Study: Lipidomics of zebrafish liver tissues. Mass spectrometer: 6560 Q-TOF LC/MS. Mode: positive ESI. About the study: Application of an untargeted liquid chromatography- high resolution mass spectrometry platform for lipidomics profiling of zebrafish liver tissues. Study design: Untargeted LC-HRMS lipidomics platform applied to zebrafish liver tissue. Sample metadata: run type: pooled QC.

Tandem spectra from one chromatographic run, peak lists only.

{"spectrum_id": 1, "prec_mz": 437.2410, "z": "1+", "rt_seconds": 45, "peak_mz": [96.923, 104.993, 192.020, 419.220, 437.236], "i": [2, 11, 5, 3, 100]}

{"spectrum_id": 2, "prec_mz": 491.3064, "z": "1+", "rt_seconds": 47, "peak_mz": [80.956, 244.932, 244.956, 326.931, 491.302], "i": [7, 5, 8, 13, 100]}

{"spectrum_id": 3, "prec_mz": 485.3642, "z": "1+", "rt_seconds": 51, "peak_mz": [98.976, 102.093, 103.096, 184.170, 236.166, 272.197, 302.192, 324.214, 337.212, 342.905, 438.184], "i": [8, 100, 12, 81, 7, 5, 12, 17, 26, 23, 20]}

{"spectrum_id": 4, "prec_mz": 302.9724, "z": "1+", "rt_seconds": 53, "peak_mz": [134.923, 160.958, 200.971, 225.014, 241.983, 264.915, 284.918], "i": [22, 4, 100, 15, 12, 16, 7]}

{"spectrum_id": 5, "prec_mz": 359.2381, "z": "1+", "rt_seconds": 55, "peak_mz": [72.080, 83.083, 98.975, 174.942, 197.136, 210.148, 216.950, 229.150, 246.974, 249.968, 256.968, 268.301, 301.205, 323.866, 341.218, 350.222, 350.732, 359.233], "i": [8, 12, 19, 5, 7, 12, 61, 10, 8, 9, 26, 3, 13, 18, 13, 23, 20, 100]}

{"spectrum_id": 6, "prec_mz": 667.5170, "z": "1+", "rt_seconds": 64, "peak_mz": [424.316, 554.434, 667.507], "i": [15, 6, 100]}

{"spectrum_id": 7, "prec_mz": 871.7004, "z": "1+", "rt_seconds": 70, "peak_mz": [251.121, 291.237, 292.237, 305.253, 581.462, 582.023, 582.470, 763.325], "i": [8, 95, 6, 5, 100, 3, 20, 27]}

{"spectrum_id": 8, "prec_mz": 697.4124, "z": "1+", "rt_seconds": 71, "peak_mz": [133.085, 230.072, 345.081, 407.176, 407.773, 407.939, 408.176, 684.709], "i": [13, 10, 9, 100, 6, 31, 37, 5]}

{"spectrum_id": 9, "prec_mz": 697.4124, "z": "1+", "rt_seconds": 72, "peak_mz": [83.051, 216.132, 251.127, 314.221, 407.175, 520.336, 551.940, 697.403], "i": [12, 3, 29, 14, 100, 5, 19, 69]}

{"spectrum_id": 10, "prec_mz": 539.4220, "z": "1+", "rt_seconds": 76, "peak_mz": [182.158, 298.953, 424.314, 521.405, 522.172, 539.417], "i": [22, 5, 48, 26, 12, 100]}

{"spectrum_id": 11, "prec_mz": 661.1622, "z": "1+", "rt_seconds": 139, "peak_mz": [237.075, 341.073], "i": [100, 14]}

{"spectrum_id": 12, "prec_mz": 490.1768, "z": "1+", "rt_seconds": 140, "peak_mz": [72.903, 101.058, 126.096, 179.105, 372.206, 382.888, 385.093, 386.094, 429.113, 430.126, 473.144], "i": [4, 38, 18, 32, 7, 11, 56, 22, 17, 9, 100]}

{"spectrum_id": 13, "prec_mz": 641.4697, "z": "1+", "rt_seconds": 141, "peak_mz": [99.042, 107.083, 153.035, 323.150, 641.463], "i": [12, 7, 11, 7, 100]}

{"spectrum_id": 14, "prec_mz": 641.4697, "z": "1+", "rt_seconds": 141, "peak_mz": [137.058, 285.169, 485.098, 485.778, 588.161, 597.308, 603.719, 624.175, 641.461], "i": [16, 17, 8, 9, 12, 7, 7, 4, 100]}

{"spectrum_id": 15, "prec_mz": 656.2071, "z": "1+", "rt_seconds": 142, "peak_mz": [99.042, 155.029, 237.075, 342.185, 429.120, 430.128, 512.768, 577.136, 578.139, 621.157], "i": [19, 8, 100, 4, 34, 25, 14, 17, 13, 47]}

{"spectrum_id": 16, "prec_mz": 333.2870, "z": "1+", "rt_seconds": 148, "peak_mz": [85.028, 109.099, 133.982, 137.060, 176.064, 207.137, 229.143, 287.088, 291.232, 315.164, 316.197], "i": [100, 13, 28, 15, 11, 17, 5, 19, 11, 5, 16]}

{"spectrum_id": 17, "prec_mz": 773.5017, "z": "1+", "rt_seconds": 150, "peak_mz": [351.671, 391.210, 398.240, 399.243, 714.076, 773.495], "i": [2, 2, 100, 16, 4, 27]}

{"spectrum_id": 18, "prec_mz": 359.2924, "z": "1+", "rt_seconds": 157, "peak_mz": [91.054, 107.080, 110.103, 111.115, 112.080, 120.092, 149.058, 151.073, 151.141, 158.109, 167.107, 181.120, 187.145, 193.078, 205.186, 211.092, 217.186, 223.144, 225.111, 245.151, 252.181, 259.169, 271.115, 274.190, 275.194, 276.202, 283.068, 303.119, 323.197, 331.250, 341.198, 343.017], "i": [52, 90, 59, 38, 68, 100, 27, 40, 99, 49, 54, 90, 46, 72, 47, 32, 23, 39, 40, 37, 100, 47, 86, 37, 55, 21, 59, 22, 38, 60, 12, 31]}

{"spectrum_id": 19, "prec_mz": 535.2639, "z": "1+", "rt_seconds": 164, "peak_mz": [85.031, 94.039, 107.086, 119.086, 120.087, 121.051, 121.074, 122.054, 133.067, 135.080, 295.119, 387.200, 415.209, 417.219, 453.169, 469.682, 535.270], "i": [6, 7, 4, 100, 8, 51, 7, 11, 3, 14, 5, 4, 45, 3, 7, 13, 5]}

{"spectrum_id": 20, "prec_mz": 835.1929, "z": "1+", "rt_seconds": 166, "peak_mz": [89.059, 175.111, 207.062, 835.185], "i": [11, 6, 3, 100]}

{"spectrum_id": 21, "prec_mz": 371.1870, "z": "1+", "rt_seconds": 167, "peak_mz": [108.056, 109.065, 165.125, 205.085, 212.094, 268.262, 283.149, 308.109, 311.131, 325.181, 353.272], "i": [33, 49, 28, 14, 31, 43, 67, 84, 25, 100, 37]}

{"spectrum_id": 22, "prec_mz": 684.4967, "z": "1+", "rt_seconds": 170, "peak_mz": [107.085, 133.084, 191.178, 239.150, 283.175, 401.279, 459.277, 587.081, 599.126, 602.162, 684.489], "i": [23, 67, 15, 81, 21, 26, 82, 5, 13, 45, 100]}

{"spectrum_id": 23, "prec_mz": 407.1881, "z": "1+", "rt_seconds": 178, "peak_mz": [109.099, 121.063, 133.066, 157.100, 195.120, 209.117, 215.068, 242.965, 303.146, 361.176, 407.182], "i": [14, 17, 11, 9, 23, 5, 5, 6, 3, 8, 100]}

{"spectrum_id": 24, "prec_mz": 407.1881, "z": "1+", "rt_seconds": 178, "peak_mz": [133.064, 187.147, 325.161, 328.650, 361.121, 361.176, 407.183], "i": [3, 4, 6, 1, 4, 16, 100]}

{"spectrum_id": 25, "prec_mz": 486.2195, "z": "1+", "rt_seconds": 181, "peak_mz": [73.064, 90.090, 129.090, 199.073, 227.086, 229.079, 235.094, 319.089, 357.147, 383.111, 383.918, 384.114, 385.384, 433.166, 451.263, 469.186, 469.497, 469.907, 470.186], "i": [35, 16, 32, 11, 4, 8, 15, 9, 6, 69, 16, 10, 3, 5, 2, 100, 4, 4, 9]}

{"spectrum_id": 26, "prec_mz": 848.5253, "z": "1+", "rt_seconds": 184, "peak_mz": [87.042, 89.057, 235.150, 267.179, 487.227, 549.495, 628.390, 763.115, 786.204, 831.484, 831.528], "i": [20, 26, 13, 19, 100, 44, 18, 11, 21, 21, 36]}

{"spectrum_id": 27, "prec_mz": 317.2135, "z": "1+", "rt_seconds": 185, "peak_mz": [93.071, 115.073, 149.096, 171.083], "i": [100, 89, 54, 14]}

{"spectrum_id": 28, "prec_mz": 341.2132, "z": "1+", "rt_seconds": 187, "peak_mz": [62.059, 71.086, 93.067, 95.084, 109.103, 163.149, 165.126, 169.086, 191.066, 191.106, 235.145, 278.226, 341.210], "i": [7, 8, 6, 20, 5, 8, 9, 8, 7, 6, 17, 2, 100]}

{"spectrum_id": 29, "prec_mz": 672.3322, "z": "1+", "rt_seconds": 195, "peak_mz": [86.095, 92.058, 103.036, 104.106, 146.981, 169.099, 223.136, 291.121, 407.253, 509.207, 530.262, 531.249, 532.251, 543.278, 557.390, 590.322, 591.328, 613.091, 654.337], "i": [43, 5, 8, 5, 34, 5, 5, 4, 21, 12, 5, 94, 34, 6, 4, 100, 66, 6, 6]}

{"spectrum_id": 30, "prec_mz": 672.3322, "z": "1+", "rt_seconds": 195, "peak_mz": [86.096, 141.125, 146.978, 168.963, 187.106, 223.130, 226.207, 327.074, 437.232, 459.282, 509.199, 531.251, 590.321, 591.277, 591.323, 612.302, 613.305, 631.296, 637.430, 655.460, 655.504, 662.069, 672.325], "i": [4, 2, 4, 1, 2, 2, 5, 1, 2, 2, 9, 13, 100, 1, 18, 3, 2, 2, 2, 1, 2, 3, 7]}

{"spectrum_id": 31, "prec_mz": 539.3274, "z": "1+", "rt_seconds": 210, "peak_mz": [89.060, 93.069, 105.068, 133.084, 136.079, 259.074, 355.133, 358.242, 381.199, 493.276, 495.215], "i": [16, 16, 100, 21, 40, 32, 12, 27, 24, 19, 12]}

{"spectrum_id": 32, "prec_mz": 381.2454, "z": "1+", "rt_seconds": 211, "peak_mz": [80.945, 95.087, 161.133, 165.165, 233.188, 251.202, 252.114, 295.238, 317.315, 336.337, 345.229, 349.271, 363.292, 364.226, 381.240], "i": [3, 11, 3, 1, 4, 1, 2, 1, 2, 5, 3, 3, 12, 2, 100]}

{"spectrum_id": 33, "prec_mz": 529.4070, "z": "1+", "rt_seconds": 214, "peak_mz": [71.085, 86.094, 89.060, 90.063, 104.106, 105.067, 109.097, 147.983, 184.073, 185.073, 186.996, 240.100, 313.213, 331.142, 371.234, 388.296, 470.275, 471.249, 511.388, 529.399], "i": [6, 10, 2, 5, 3, 3, 2, 3, 100, 1, 1, 3, 3, 1, 1, 8, 2, 4, 1, 71]}

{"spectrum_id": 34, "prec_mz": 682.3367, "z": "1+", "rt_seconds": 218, "peak_mz": [104.103, 325.178, 518.319, 519.205, 519.321, 601.322, 622.305], "i": [13, 6, 100, 35, 10, 5, 23]}

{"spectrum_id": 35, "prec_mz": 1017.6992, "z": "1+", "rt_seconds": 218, "peak_mz": [71.071, 104.107, 105.113, 184.074, 191.105, 478.336, 496.340, 497.339, 497.468, 509.331, 518.319, 519.322, 520.327, 521.341, 522.355, 523.362, 531.312, 532.318, 534.295, 536.370, 544.336, 602.330, 625.454, 777.398, 992.676, 1017.685], "i": [2, 10, 1, 21, 1, 2, 34, 1, 1, 1, 6, 7, 1, 1, 23, 4, 2, 1, 1, 2, 1, 2, 2, 2, 1, 100]}

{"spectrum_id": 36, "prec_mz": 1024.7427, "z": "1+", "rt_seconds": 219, "peak_mz": [104.108, 105.106, 184.073, 203.143, 459.244, 478.330, 495.270, 496.340, 497.344, 511.390, 518.324, 529.398, 530.229, 632.498, 1024.731], "i": [21, 1, 5, 1, 1, 2, 1, 34, 3, 6, 4, 24, 1, 2, 100]}

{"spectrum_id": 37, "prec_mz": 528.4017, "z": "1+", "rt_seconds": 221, "peak_mz": [60.081, 85.100, 86.096, 89.059, 104.107, 124.998, 133.087, 184.073, 345.326, 346.332, 371.226, 510.379, 511.389], "i": [2, 1, 4, 3, 100, 2, 2, 88, 1, 1, 2, 3, 29]}

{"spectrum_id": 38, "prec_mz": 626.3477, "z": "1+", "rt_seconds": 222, "peak_mz": [86.094, 104.107, 171.170, 296.056, 313.279, 463.220, 464.219, 485.263, 486.263, 497.338, 511.317, 544.336, 545.343, 566.314, 567.323, 626.339], "i": [8, 7, 7, 1, 2, 24, 4, 19, 6, 5, 3, 100, 21, 11, 5, 10]}

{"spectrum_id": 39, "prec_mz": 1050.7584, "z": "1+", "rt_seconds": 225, "peak_mz": [184.066, 393.306, 522.352, 529.399, 1050.748], "i": [19, 9, 21, 11, 100]}

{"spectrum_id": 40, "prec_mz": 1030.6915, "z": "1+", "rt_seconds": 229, "peak_mz": [73.066, 104.108, 533.347, 544.334, 545.341, 1012.589, 1025.672, 1030.679], "i": [21, 12, 3, 100, 11, 4, 7, 12]}
